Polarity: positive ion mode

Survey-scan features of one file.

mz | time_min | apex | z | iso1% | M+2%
553.519 | 16.03 | 3.4e1 | - | - | -
539.511 | 16.03 | 3.0e1 | - | - | -
628.532 | 16.03 | 3.0e1 | - | - | -
547.456 | 16.03 | 1.7e1 | - | - | -
570.442 | 16.03 | 1.3e1 | - | - | -
581.549 | 16.04 | 4.5e1 | - | - | -
484.463 | 16.04 | 2.2e1 | - | - | -
518.441 | 16.04 | 2.0e1 | - | - | -
587.494 | 16.04 | 1.8e1 | - | - | -
520.453 | 16.05 | 3.3e1 | - | - | -
672.591 | 16.05 | 3.2e1 | - | - | -
569.554 | 16.05 | 3.0e1 | - | - | -
670.603 | 16.05 | 3.0e1 | - | - | -
482.441 | 16.05 | 2.3e1 | - | - | -
625.588 | 16.05 | 2.3e1 | - | - | -
561.484 | 16.05 | 2.1e1 | - | - | -
596.574 | 16.06 | 4.5e1 | - | - | -
560.490 | 16.06 | 3.9e1 | - | - | -
597.564 | 16.06 | 2.6e1 | - | - | -
338.330 | 16.06 | 2.5e1 | - | - | -
686.603 | 16.06 | 2.4e1 | - | - | -
112.524 | 16.06 | 1.8e1 | - | - | -
714.668 | 16.06 | 1.8e1 | - | - | -
697.580 | 16.06 | 1.1e1 | - | - | -
510.473 | 16.07 | 3.9e1 | - | - | -
647.583 | 16.07 | 2.7e1 | - | - | -
612.480 | 16.07 | 1.8e1 | - | - | -
588.515 | 16.08 | 3.9e1 | - | - | -
229.139 | 16.08 | 3.1e1 | - | - | -
397.274 | 16.08 | 2.9e1 | - | - | -
649.601 | 16.08 | 2.3e1 | - | - | -
480.409 | 16.08 | 1.7e1 | - | - | -
720.674 | 16.08 | 1.4e1 | - | - | -
543.424 | 16.08 | 1.2e1 | - | - | -
567.535 | 16.08 | 4.1e1 | - | - | -
660.594 | 16.08 | 3.6e1 | - | - | -
656.561 | 16.08 | 3.1e1 | - | - | -
537.491 | 16.08 | 2.7e1 | - | - | -
113.968 | 16.08 | 2.0e1 | - | - | -
102.081 | 16.08 | 1.1e1 | - | - | -
726.630 | 16.08 | 1.1e1 | - | - | -
548.487 | 16.09 | 5.0e1 | - | - | -
644.566 | 16.09 | 3.8e1 | - | - | -
140.997 | 16.09 | 3.7e1 | - | - | -
609.581 | 16.09 | 3.3e1 | - | - | -
498.470 | 16.09 | 3.1e1 | - | - | -
508.451 | 16.09 | 2.9e1 | - | - | -
496.462 | 16.09 | 2.7e1 | - | - | -
603.526 | 16.09 | 2.3e1 | - | - | -
714.621 | 16.09 | 1.6e1 | - | - | -
696.638 | 16.09 | 1.2e1 | - | - | -
353.250 | 16.09 | 1.0e1 | - | - | -
593.550 | 16.10 | 4.5e1 | - | - | -
534.467 | 16.10 | 3.5e1 | - | - | -
413.255 | 16.10 | 2.9e1 | - | - | -
645.566 | 16.10 | 2.6e1 | - | - | -
650.605 | 16.11 | 4.5e1 | - | - | -
512.490 | 16.11 | 3.2e1 | - | - | -
546.466 | 16.11 | 3.1e1 | - | - | -
243.881 | 16.11 | 2.3e1 | - | - | -
715.151 | 16.11 | 2.1e1 | - | - | -
102.134 | 16.11 | 2.1e1 | - | - | -
570.570 | 16.11 | 1.9e1 | - | - | -
718.669 | 16.11 | 1.9e1 | - | - | -
497.445 | 16.11 | 1.3e1 | - | - | -
510.467 | 16.12 | 3.7e1 | - | - | -
642.551 | 16.12 | 3.7e1 | - | - | -
605.548 | 16.12 | 3.2e1 | - | - | -
598.600 | 16.12 | 2.0e1 | - | - | -
813.142 | 16.12 | 1.0e1 | - | - | -
607.561 | 16.13 | 4.3e1 | - | - | -
658.587 | 16.13 | 3.8e1 | - | - | -
614.521 | 16.13 | 3.4e1 | - | - | -
273.159 | 16.13 | 2.8e1 | - | - | -
577.510 | 16.13 | 2.8e1 | - | - | -
558.463 | 16.13 | 2.1e1 | - | - | -
105.958 | 16.13 | 1.0e1 | - | - | -
596.566 | 16.13 | 5.0e1 | - | - | -
638.609 | 16.13 | 4.1e1 | - | - | -
628.544 | 16.13 | 3.2e1 | - | - | -
621.577 | 16.13 | 3.0e1 | - | - | -
572.472 | 16.13 | 2.1e1 | - | - | -
136.026 | 16.13 | 1.5e1 | - | - | -
184.984 | 16.14 | 5.0e1 | - | - | -
485.322 | 16.14 | 2.1e1 | - | - | -
241.880 | 16.14 | 1.5e1 | - | - | -
497.455 | 16.14 | 1.2e1 | - | - | -
662.618 | 16.15 | 4.2e1 | - | - | -
663.612 | 16.15 | 2.4e1 | - | - | -
589.510 | 16.15 | 2.4e1 | - | - | -
533.448 | 16.15 | 1.7e1 | - | - | -
716.653 | 16.15 | 1.6e1 | - | - | -
217.102 | 16.15 | 1.2e1 | - | - | -
624.598 | 16.16 | 4.9e1 | - | - | -
661.600 | 16.16 | 2.6e1 | - | - | -
584.576 | 16.16 | 2.4e1 | - | - | -
665.625 | 16.16 | 2.3e1 | - | - | -
631.544 | 16.16 | 2.2e1 | - | - | -
145.959 | 16.16 | 2.2e1 | - | - | -
549.488 | 16.16 | 2.1e1 | - | - | -
512.479 | 16.17 | 3.8e1 | - | - | -
158.968 | 16.17 | 3.2e1 | - | - | -
553.514 | 16.18 | 3.4e1 | - | - | -
338.322 | 16.18 | 2.9e1 | - | - | -
569.552 | 16.18 | 2.8e1 | - | - | -
637.616 | 16.18 | 2.7e1 | - | - | -
702.644 | 16.18 | 2.1e1 | - | - | -
511.463 | 16.18 | 1.6e1 | - | - | -
579.531 | 16.19 | 4.1e1 | - | - | -
567.524 | 16.19 | 3.7e1 | - | - | -
577.521 | 16.19 | 3.3e1 | - | - | -
656.565 | 16.19 | 3.2e1 | - | - | -
694.637 | 16.19 | 1.7e1 | - | - | -
136.030 | 16.19 | 1.2e1 | - | - | -
685.597 | 16.19 | 1.1e1 | - | - | -
217.109 | 16.19 | 1.0e1 | - | - | -
273.164 | 16.19 | 3.1e1 | - | - | -
113.968 | 16.19 | 1.9e1 | - | - | -
536.487 | 16.20 | 4.9e1 | - | - | -
602.530 | 16.20 | 4.4e1 | - | - | -
674.605 | 16.20 | 3.3e1 | - | - | -
524.484 | 16.21 | 4.9e1 | - | - | -
662.605 | 16.21 | 4.0e1 | - | - | -
633.576 | 16.21 | 3.6e1 | - | - | -
680.639 | 16.21 | 2.3e1 | - | - | -
625.611 | 16.21 | 1.8e1 | - | - | -
129.998 | 16.21 | 1.6e1 | - | - | -
136.024 | 16.21 | 1.4e1 | - | - | -
243.877 | 16.21 | 1.2e1 | - | - | -
113.971 | 16.21 | 1.2e1 | - | - | -
497.480 | 16.21 | 1.1e1 | - | - | -
146.982 | 16.22 | 3.2e1 | - | - | -
508.467 | 16.22 | 2.8e1 | - | - | -
113.022 | 16.22 | 2.1e1 | - | - | -
453.757 | 16.22 | 1.8e1 | - | - | -
782.509 | 16.22 | 1.7e1 | - | - | -
676.630 | 16.23 | 3.1e1 | - | - | -
558.481 | 16.23 | 2.3e1 | - | - | -
112.521 | 16.23 | 1.9e1 | - | - | -
149.030 | 16.23 | 1.2e1 | - | - | -
616.534 | 16.24 | 4.4e1 | - | - | -
540.527 | 16.24 | 3.8e1 | - | - | -
579.522 | 16.24 | 3.8e1 | - | - | -
565.521 | 16.24 | 3.7e1 | - | - | -
583.557 | 16.24 | 2.4e1 | - | - | -
575.508 | 16.24 | 1.5e1 | - | - | -
701.636 | 16.24 | 1.0e1 | - | - | -
706.665 | 16.24 | 2.2e1 | - | - | -
715.144 | 16.24 | 2.0e1 | - | - | -
567.539 | 16.25 | 3.1e1 | - | - | -
663.610 | 16.25 | 2.4e1 | - | - | -
649.611 | 16.25 | 2.3e1 | - | - | -
482.449 | 16.25 | 1.8e1 | - | - | -
515.502 | 16.25 | 1.4e1 | - | - | -
652.632 | 16.26 | 3.0e1 | - | - | -
672.592 | 16.26 | 2.7e1 | - | - | -
937.503 | 16.26 | 1.4e1 | - | - | -
495.438 | 16.26 | 1.2e1 | - | - | -
667.668 | 16.26 | 9.1e0 | - | - | -
259.139 | 16.26 | 8.1e0 | - | - | -
629.546 | 16.27 | 2.1e1 | - | - | -
513.488 | 16.27 | 1.6e1 | - | - | -
593.539 | 16.28 | 3.9e1 | - | - | -
660.602 | 16.28 | 3.8e1 | - | - | -
579.536 | 16.28 | 3.4e1 | - | - | -
110.022 | 16.28 | 2.4e1 | - | - | -
341.923 | 16.28 | 1.3e1 | - | - | -
662.615 | 16.29 | 4.4e1 | - | - | -
526.504 | 16.29 | 3.6e1 | - | - | -
534.473 | 16.29 | 3.5e1 | - | - | -
734.534 | 16.29 | 1.7e1 | - | - | -
517.402 | 16.29 | 1.3e1 | - | - | -
588.519 | 16.30 | 4.7e1 | - | - | -
610.586 | 16.30 | 4.5e1 | - | - | -
664.624 | 16.30 | 3.5e1 | - | - | -
338.327 | 16.30 | 3.1e1 | - | - | -
555.538 | 16.30 | 2.7e1 | - | - | -
103.961 | 16.30 | 2.3e1 | - | - | -
129.992 | 16.30 | 1.9e1 | - | - | -
102.095 | 16.30 | 1.8e1 | - | - | -
142.991 | 16.30 | 1.4e1 | - | - | -
530.432 | 16.30 | 1.3e1 | - | - | -
780.507 | 16.30 | 1.3e1 | - | - | -
472.329 | 16.30 | 1.0e1 | - | - | -
522.468 | 16.30 | 3.7e1 | - | - | -
506.444 | 16.30 | 1.9e1 | - | - | -
734.698 | 16.30 | 1.1e1 | - | - | -
526.496 | 16.31 | 3.6e1 | - | - | -
644.562 | 16.31 | 3.5e1 | - | - | -
603.517 | 16.31 | 2.1e1 | - | - | -
103.965 | 16.31 | 1.9e1 | - | - | -
561.468 | 16.31 | 1.4e1 | - | - | -
626.508 | 16.31 | 1.3e1 | - | - | -
646.571 | 16.32 | 4.6e1 | - | - | -
595.560 | 16.32 | 4.0e1 | - | - | -
600.521 | 16.32 | 2.9e1 | - | - | -
690.628 | 16.32 | 2.8e1 | - | - | -
575.372 | 16.32 | 1.2e1 | - | - | -
720.648 | 16.32 | 1.1e1 | - | - | -
572.479 | 16.33 | 2.6e1 | - | - | -
